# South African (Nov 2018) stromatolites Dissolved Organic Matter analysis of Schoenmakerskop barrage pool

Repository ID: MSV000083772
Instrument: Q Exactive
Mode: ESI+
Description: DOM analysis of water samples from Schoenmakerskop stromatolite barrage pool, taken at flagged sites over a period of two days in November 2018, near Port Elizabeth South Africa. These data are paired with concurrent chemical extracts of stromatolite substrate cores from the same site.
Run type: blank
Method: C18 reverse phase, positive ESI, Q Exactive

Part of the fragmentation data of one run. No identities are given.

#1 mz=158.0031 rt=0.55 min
78.997:8 97.008:39 106.992:47 116.962:2 125.003:100 130.008:2 134.972:3 148.019:4 158.003:2

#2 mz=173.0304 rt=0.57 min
97.008:2 99.003:10 122.019:55 132.004:17 150.014:100 173.030:4

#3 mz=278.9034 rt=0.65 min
80.948:26 81.070:1 90.977:3 105.070:2 111.045:1 118.878:1 133.101:1 145.101:1 149.023:43 159.080:1 159.117:2 163.113:1 177.091:2 182.235:1 191.070:1 200.926:4 209.783:1 214.924:1 218.936:2 219.058:1 219.102:1 219.137:2 220.934:1 233.118:2 233.154:2 240.918:2 242.915:1 260.959:1 261.113:3 261.149:2 278.903:100

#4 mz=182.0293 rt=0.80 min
80.945:2 116.966:15 130.982:15 144.997:12 156.998:7 159.013:100 164.071:3 168.013:2 182.029:2

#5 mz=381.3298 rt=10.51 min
95.086:1 113.016:1 129.048:14 131.027:2 145.043:17 147.022:1 147.117:1 277.694:1 345.274:1 347.289:2 363.319:7 365.296:3 381.330:100

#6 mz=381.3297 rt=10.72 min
81.070:1 83.086:1 89.060:1 95.086:1 99.081:1 113.016:1 114.966:1 129.048:13 131.027:3 133.086:1 145.043:17 147.021:1 173.096:1 342.192:1 347.288:2 347.906:1 363.319:7 365.299:3 381.330:100

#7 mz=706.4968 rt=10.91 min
89.060:4 93.070:3 144.101:2 184.073:6 236.149:4 327.077:11 383.141:28 439.204:54 446.348:3 495.266:100 547.464:3 551.328:56 560.529:2 607.391:52 663.454:42

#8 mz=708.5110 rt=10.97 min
236.150:4 327.078:11 383.141:28 439.203:55 440.207:3 441.211:2 495.266:100 496.270:5 497.270:5 551.328:51 552.336:2 553.335:4 607.391:56 609.395:4 663.454:41 665.458:4

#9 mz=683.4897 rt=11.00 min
115.086:3 146.982:2 328.083:11 329.084:11 330.087:3 376.789:3 383.139:3 384.145:20 385.147:24 386.148:13 413.777:3 429.434:3 439.200:5 440.206:30 441.210:57 442.211:36 495.265:5 496.269:29 497.273:100 498.275:95 520.788:3 552.329:7 553.334:37 554.338:61 609.397:24 610.401:74 666.463:63

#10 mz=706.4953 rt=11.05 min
327.078:12 383.141:33 439.203:59 495.266:100 551.328:48 607.391:50 663.454:33

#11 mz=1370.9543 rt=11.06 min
327.078:4 383.141:16 439.203:43 440.206:5 495.266:100 496.269:10 497.272:3 551.329:53 552.326:6 607.391:54 608.392:6 663.454:76 664.459:7 665.461:4 708.508:7

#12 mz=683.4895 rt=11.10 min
117.090:4 294.771:4 328.083:8 329.086:17 330.088:4 383.141:6 384.144:15 385.146:26 386.150:14 413.380:4 432.164:4 439.203:4 440.206:30 441.210:50 442.212:36 495.263:4 496.269:33 497.272:100 498.275:93 552.335:5 553.334:39 554.338:67 609.397:29 610.400:99 666.464:79

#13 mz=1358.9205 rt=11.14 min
249.938:4 312.738:4 327.079:5 363.174:5 381.128:5 383.142:35 437.189:13 439.203:58 440.207:6 455.197:16 493.250:14 495.265:64 496.270:14 511.261:73 551.331:21 552.336:9 567.325:50 598.796:4 607.393:19 608.396:10 623.386:61 663.449:22 664.457:11 665.461:6 679.449:100 728.721:5

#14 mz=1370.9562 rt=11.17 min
91.057:7 91.902:7 133.049:6 156.998:6 231.737:6 252.160:5 383.142:12 409.212:7 439.201:35 495.266:100 496.269:9 551.327:45 607.391:51 663.453:70 664.453:14 669.446:7 708.503:9 871.408:7

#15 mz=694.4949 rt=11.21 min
81.070:4 87.044:6 109.995:3 327.077:8 383.139:25 439.203:51 495.266:100 551.328:56 557.669:3 607.299:4 607.391:57 663.454:41 689.752:3

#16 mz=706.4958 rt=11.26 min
95.086:3 147.117:2 236.149:4 327.077:10 383.141:24 439.203:51 495.265:100 551.328:46 607.391:52 663.452:31

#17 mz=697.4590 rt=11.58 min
107.085:2 121.101:8 149.096:4 167.106:5 205.159:5 251.047:45 307.109:61 363.172:100 419.234:49 475.297:20

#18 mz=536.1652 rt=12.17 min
91.057:13 149.045:11 167.055:32 221.085:2 223.064:4 225.043:4 239.095:8 281.051:10 283.031:7 299.062:100 344.976:17 359.027:11 415.039:13 441.462:2 503.109:5

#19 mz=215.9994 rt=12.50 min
87.977:100 134.071:3 173.989:63 174.102:3 175.098:2

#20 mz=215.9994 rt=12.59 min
87.977:100 134.071:3 173.988:65 174.103:2 175.098:3

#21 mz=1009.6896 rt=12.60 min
94.039:4 107.998:4 147.085:4 173.133:28 177.164:11 350.249:5 1009.689:100

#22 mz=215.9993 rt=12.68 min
87.977:100 134.071:2 173.989:68 175.098:3

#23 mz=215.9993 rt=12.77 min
87.977:100 134.071:3 173.989:67 174.103:2 175.098:2

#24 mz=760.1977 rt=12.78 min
91.057:81 114.073:7 149.045:10 167.056:28 221.084:4 223.063:30 225.023:3 225.043:38 227.022:7 239.096:9 240.095:3 241.093:4 268.978:13 281.050:10 283.029:4 285.009:63 297.082:6 299.062:93 300.063:11 301.060:17 303.020:11 341.017:3 343.000:3 344.977:5 346.973:3 355.070:100 359.028:59 360.027:4 361.027:7 371.101:27 373.080:15 415.033:3 417.034:3 429.089:23 445.118:5 447.346:3

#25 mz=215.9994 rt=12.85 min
87.977:100 173.988:68 174.102:3 175.098:2

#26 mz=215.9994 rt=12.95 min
87.977:100 134.071:3 173.989:59 174.102:3 175.098:3 175.123:2

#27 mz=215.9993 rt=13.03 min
87.977:100 173.989:67 174.102:3

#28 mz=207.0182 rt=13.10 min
115.964:100 116.972:6 133.975:39 148.087:2 156.991:10 165.113:3 165.991:9 184.001:16 190.097:3 207.017:2
